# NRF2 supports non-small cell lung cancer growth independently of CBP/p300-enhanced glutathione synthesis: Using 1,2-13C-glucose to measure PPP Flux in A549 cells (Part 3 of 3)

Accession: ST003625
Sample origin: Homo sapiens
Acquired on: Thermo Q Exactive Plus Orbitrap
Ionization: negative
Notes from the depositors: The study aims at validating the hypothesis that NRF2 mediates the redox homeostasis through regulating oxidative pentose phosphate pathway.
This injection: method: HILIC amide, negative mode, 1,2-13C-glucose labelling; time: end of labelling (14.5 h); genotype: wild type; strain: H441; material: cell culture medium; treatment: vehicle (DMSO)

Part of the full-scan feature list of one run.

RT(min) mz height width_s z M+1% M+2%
6.50 377.731 1.3e5 2 - - -
6.50 116.923 1.0e5 4 - - -
6.50 511.090 9.5e4 7 - - -
6.50 116.933 4.2e5 7 - - -
6.50 172.965 7.9e4 6 - - -
6.51 309.171 8.4e4 7 - - -
6.51 217.011 1.6e5 1 - - -
6.53 125.899 2.0e5 2 - - -
6.53 60.031 1.5e5 5 - - -
6.53 116.968 1.1e5 5 - - -
6.53 116.924 1.1e5 2 - - -
6.53 316.927 7.7e4 35 - - -
6.54 217.011 1.2e5 1 - - -
6.54 94.979 1.1e6 2 - - -
6.55 155.063 1.1e5 5 - - -
6.55 116.923 9.0e4 4 - - -
6.55 137.026 8.7e4 5 - - -
6.56 125.899 2.0e5 6 - - -
6.57 154.938 1.0e5 3 - - -
6.58 99.924 1.6e5 22 - - -
6.59 217.011 1.4e5 5 - - -
6.59 116.933 4.1e5 3 - - -
6.60 288.040 1.2e5 2 - - -
6.60 155.063 1.1e5 4 - - -
6.61 116.968 1.1e5 3 - - -
6.61 383.066 1.3e5 9 - - -
6.61 155.007 1.2e5 21 - - -
6.62 137.026 8.2e4 5 - - -
6.62 172.964 7.8e4 6 - - -
6.62 116.933 3.9e5 2 - - -
6.62 125.899 2.0e5 6 - - -
6.62 116.923 1.2e5 7 - - -
6.62 172.949 9.6e4 8 - - -
6.62 127.075 7.7e4 37 - - -
6.63 118.926 4.6e5 40 - - -
6.64 154.994 1.6e5 44 - - -
6.65 116.933 3.6e5 2 - - -
6.65 243.368 8.4e4 4 - - -
6.65 155.063 9.0e4 2 - - -
6.67 252.924 9.0e4 11 - - -
6.68 125.899 2.1e5 2 - - -
6.68 137.026 9.5e4 3 - - -
6.68 217.011 1.3e5 4 - - -
6.68 155.007 1.1e5 7 - - -
6.68 172.965 8.4e4 4 - - -
6.69 76.969 1.5e5 5 - - -
6.69 388.561 8.6e4 4 - - -
6.70 62.003 2.3e5 4 - - -
6.70 155.063 1.1e5 4 - - -
6.70 116.968 1.1e5 4 - - -
6.70 384.724 8.2e4 3 - - -
6.71 125.899 1.6e5 3 - - -
6.74 125.899 1.8e5 3 - - -
6.74 116.923 9.8e4 10 - - -
6.76 76.968 1.3e5 3 - - -
6.77 116.968 1.1e5 4 - - -
6.77 383.568 8.4e4 5 - - -
6.77 116.933 3.8e5 7 - - -
6.77 76.968 1.2e5 1 - - -
6.77 173.031 8.1e4 4 - - -
6.78 116.923 1.0e5 6 - - -
6.78 352.858 8.1e4 3 - - -
6.79 96.968 1.0e6 1 - - -
6.79 217.011 1.6e5 4 - - -
6.79 125.899 1.5e5 3 - - -
6.79 116.923 1.0e5 3 - - -
6.80 60.019 2.1e5 1 - - -
6.80 60.001 1.5e5 5 - - -
6.80 169.876 9.2e4 7 - - -
6.80 76.969 1.3e5 3 - - -
6.80 91.029 1.2e5 1 - - -
6.81 172.966 8.1e4 3 - - -
6.83 116.886 1.2e5 7 - - -
6.83 96.968 1.1e6 6 - - -
6.83 125.899 1.7e5 3 - - -
6.83 60.014 1.1e5 2 - - -
6.83 172.884 8.9e4 8 - - -
6.84 60.019 2.4e5 3 - - -
6.84 116.923 1.0e5 4 - - -
6.85 125.899 1.7e5 3 - - -
6.85 60.031 1.4e5 2 - - -
6.85 116.969 1.1e5 2 - - -
6.85 155.064 1.0e5 4 - - -
6.85 173.031 7.7e4 5 - - -
6.85 137.026 9.4e4 10 - - -
6.85 95.980 8.0e4 5 - - -
6.87 61.020 1.3e5 1 - - -
6.88 134.046 7.3e5 32 1 10 -
6.88 76.968 1.5e5 2 - - -
6.88 116.923 1.0e5 6 - - -
6.89 155.007 1.2e5 7 - - -
6.90 155.063 1.2e5 4 - - -
6.90 116.968 1.1e5 3 - - -
6.90 173.030 8.3e4 3 - - -
6.90 137.939 7.4e5 54 - - -
6.90 116.933 3.3e5 2 - - -
6.90 76.968 1.3e5 1 - - -
6.90 137.026 1.1e5 6 - - -
6.90 383.317 1.1e5 2 - - -
6.91 125.899 1.6e5 2 - - -
